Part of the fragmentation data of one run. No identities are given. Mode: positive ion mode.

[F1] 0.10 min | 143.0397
mz,intensity
60.9582,2
60.9870,4
78.9972,7
79.0181,2
84.9599,51
97.0077,25
102.0130,7
102.9703,8
120.0237,100
120.9811,2
121.0269,2
143.0399,2

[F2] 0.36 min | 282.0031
mz,intensity
84.9601,4
150.9820,3
168.9920,19
182.0479,4
187.0028,100
205.0136,31
212.9825,11
230.9922,52
240.9769,27
249.0036,11
258.9880,14

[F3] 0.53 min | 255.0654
mz,intensity
50.0729,4
56.9653,4
68.9388,3
84.9600,5
170.0490,9
188.0597,19
196.0282,6
214.0394,100
215.0428,4
232.0498,90
232.9289,6

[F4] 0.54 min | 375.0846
mz,intensity
51.9243,4
54.9994,4
89.8855,5
109.9371,5
133.9536,6
148.0053,4
189.8006,5
236.0206,31
254.0309,9
284.3381,6
331.0941,11
353.2216,5
375.0841,100

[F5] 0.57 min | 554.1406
mz,intensity
75.9548,6
97.1295,5
202.0454,12
205.8020,5
236.0211,10
375.0834,100
376.0886,6
466.7392,6
554.1417,20

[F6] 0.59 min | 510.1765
mz,intensity
147.9780,4
167.8777,4
170.0492,5
196.0284,5
214.0390,63
229.8846,4
232.0494,47
353.1023,100
354.1074,6
371.1108,23

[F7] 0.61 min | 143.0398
mz,intensity
60.9869,3
72.9375,2
78.9974,7
84.9599,46
97.0078,23
102.0131,8
102.9705,6
119.9510,1
120.0238,100
120.9809,3

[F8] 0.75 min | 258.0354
mz,intensity
70.9495,6
137.0235,23
157.9562,6
196.0352,10
198.9983,29
216.9613,12
235.0194,80
240.0248,24
258.0348,100

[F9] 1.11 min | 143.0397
mz,intensity
60.9581,2
60.9870,3
78.9972,7
84.9599,43
97.0077,25
102.0131,7
102.9703,7
118.9626,1
120.0237,100
120.9811,2
121.0270,1
143.0396,1

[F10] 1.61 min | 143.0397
mz,intensity
60.9581,2
60.9869,2
78.9972,5
84.9599,43
97.0077,23
102.0130,9
102.9703,8
120.0237,100
120.9811,2
143.0396,2

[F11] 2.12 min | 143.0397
mz,intensity
60.9581,3
60.9869,4
78.9973,8
79.0181,2
84.9599,27
97.0077,24
102.0131,9
102.9701,5
120.0237,100
121.0271,1
143.0397,2

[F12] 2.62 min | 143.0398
mz,intensity
56.9653,1
60.9582,4
60.9868,3
78.9973,7
79.0181,7
84.9599,19
88.0234,2
97.0077,26
102.0131,8
102.9703,3
120.0237,100
121.0274,1
122.0280,1
143.0396,2

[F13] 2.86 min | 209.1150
mz,intensity
57.9000,3
81.8782,3
84.9598,100
85.9632,4
86.9646,4
102.9704,22
120.9811,4
125.9864,8
126.9906,4
143.9972,23
145.0000,4
149.0601,7
209.1156,43

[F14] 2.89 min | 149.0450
mz,intensity
69.8949,16
89.9403,37
91.0574,20
97.0077,20
107.9506,92
107.9599,24
122.0197,32
125.9615,74
130.0292,36
130.9666,70
149.0454,100

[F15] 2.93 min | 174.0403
mz,intensity
70.1004,10
122.0196,80
132.0039,20
132.0816,16
150.0143,84
150.9731,11
151.0249,13
168.9843,19
169.0350,100

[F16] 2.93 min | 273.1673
mz,intensity
84.9598,4
111.8572,4
154.9403,4
208.9552,20
232.9277,22
250.9394,4
273.1672,100

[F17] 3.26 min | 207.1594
mz,intensity
84.9599,100
102.9703,15
120.9808,4
125.9863,17
143.9970,23
149.0597,3
162.0075,1
184.9698,2

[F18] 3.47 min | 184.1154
mz,intensity
60.9582,46
61.0109,8
75.0263,6
77.0055,9
79.0213,17
81.0701,30
84.9598,100
93.0366,18
95.0160,36
101.9499,7
101.9845,17
102.9701,16
119.9947,8
120.9653,5
125.9863,5
143.9968,19
161.0993,45
162.0078,17

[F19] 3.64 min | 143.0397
mz,intensity
56.9654,2
60.9582,8
60.9869,3
70.0130,5
78.9973,6
79.0181,27
84.9599,11
88.0233,12
97.0077,22
102.0130,6
102.9704,2
120.0237,100
121.0271,1
143.0397,2

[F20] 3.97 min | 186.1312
mz,intensity
61.0111,65
79.0214,63
84.9601,84
88.0220,83
93.0370,62
95.0165,25
115.0632,16
118.1088,18
145.1054,37
159.0079,16
163.1154,100

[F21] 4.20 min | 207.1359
mz,intensity
84.9599,100
102.9703,16
120.9810,4
125.9864,19
143.9970,31
162.0077,2
167.0133,2
207.1361,2

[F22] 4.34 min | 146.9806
mz,intensity
61.0243,2
64.9277,22
64.9552,8
78.9968,3
97.0077,14
104.9081,3
105.9537,5
119.0854,4
122.0192,20
123.0230,10
123.9645,100
124.0151,62
130.0292,5
142.0254,4
146.9803,3

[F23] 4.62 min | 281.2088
mz,intensity
82.9454,11
105.9674,7
131.9082,8
161.1914,8
216.9506,11
234.9620,9
281.2091,100

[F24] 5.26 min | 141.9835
mz,intensity
56.9653,6
58.9611,6
59.9307,11
60.0450,3
60.9582,22
70.0129,16
72.9374,8
75.1002,8
78.9973,7
79.0182,72
88.0233,38
90.9477,3
97.0078,25
100.9570,2
102.0131,9
113.9638,7
118.9676,55
120.0238,100

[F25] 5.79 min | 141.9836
mz,intensity
56.9653,9
58.9612,4
59.9309,7
60.0449,2
60.9582,12
70.0130,23
72.9374,4
75.1001,2
79.0182,100
88.0233,43
97.0078,9
97.0288,2
100.9573,1
102.0132,4
113.9637,4
118.9675,34
120.0238,40
141.9838,1

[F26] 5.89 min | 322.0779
mz,intensity
73.0473,1
91.0574,1
266.9996,3
281.0506,12
283.0305,16
299.0616,100
300.0621,16

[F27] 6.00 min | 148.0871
mz,intensity
85.8911,3
89.0387,2
94.9466,3
105.0335,11
119.0492,4
120.0533,4
121.0284,11
123.9643,14
124.9680,7
130.0292,3
140.8346,3
148.0870,100

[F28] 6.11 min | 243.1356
mz,intensity
94.9352,6
126.8761,6
137.9871,8
186.0309,6
210.1135,6
243.1361,100

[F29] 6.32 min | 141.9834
mz,intensity
56.9653,8
58.9609,1
59.9307,3
60.0449,1
60.9581,6
70.0129,19
72.9375,1
75.1002,3
79.0181,100
88.0233,39
90.9477,1
97.0077,4
97.0287,1
113.9636,3
118.9674,24
120.0237,18

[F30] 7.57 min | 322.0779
mz,intensity
80.9482,3
177.0734,2
195.9706,3
237.9669,2
266.9989,5
281.0506,12
283.0303,10
299.0614,100
300.0607,18
319.8316,2

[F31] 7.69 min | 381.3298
mz,intensity
52.0677,5
57.9396,4
129.0476,24
145.0432,24
297.2045,6
381.3293,100

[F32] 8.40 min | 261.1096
mz,intensity
104.9903,12
196.9356,12
261.1068,100

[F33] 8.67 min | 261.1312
mz,intensity
159.8424,3
212.7883,3
230.2062,3
261.1315,100

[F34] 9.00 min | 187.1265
mz,intensity
63.9278,5
83.0858,28
88.0216,100
116.1065,8
121.9667,9
122.9645,61
123.9644,31
145.9807,14
165.0784,8
187.1245,57

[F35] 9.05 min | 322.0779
mz,intensity
83.0859,6
157.1965,4
195.9724,4
234.1660,3
281.0504,14
283.0304,17
295.2203,4
299.0616,100
300.0622,14

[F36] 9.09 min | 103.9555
mz,intensity
58.0657,22
60.0448,3
61.0401,11
62.9295,100

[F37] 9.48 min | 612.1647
mz,intensity
73.0471,10
91.0575,15
109.9818,7
138.9786,7
223.0637,37
225.0429,30
229.9181,6
281.0522,10
285.0087,11
286.0089,8
297.0814,9
299.0622,100
355.0709,35
356.0705,10
378.8217,7
431.4652,7
544.4345,7
559.8828,8

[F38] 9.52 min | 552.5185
mz,intensity
281.2950,30
282.2775,100
283.2820,26
295.2754,22
296.2589,53
296.2910,8
297.2611,29
313.2853,12

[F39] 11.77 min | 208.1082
mz,intensity
107.0604,23
117.9595,45
124.0871,45
125.0825,35
148.0869,51
149.0600,33
149.0715,100
149.0826,34
149.1072,52
150.0661,77
165.1136,58
166.0978,71
166.1096,33
166.1340,30
167.0936,29
190.0968,60
191.0932,28
208.1062,67

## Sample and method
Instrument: Q Exactive
Run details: material: Sigma chemical standard mixture; run type: standard; method: C18 reversed-phase UHPLC, Q Exactive, LC-MS/MS
Data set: ONR - Primary - Standards
Repository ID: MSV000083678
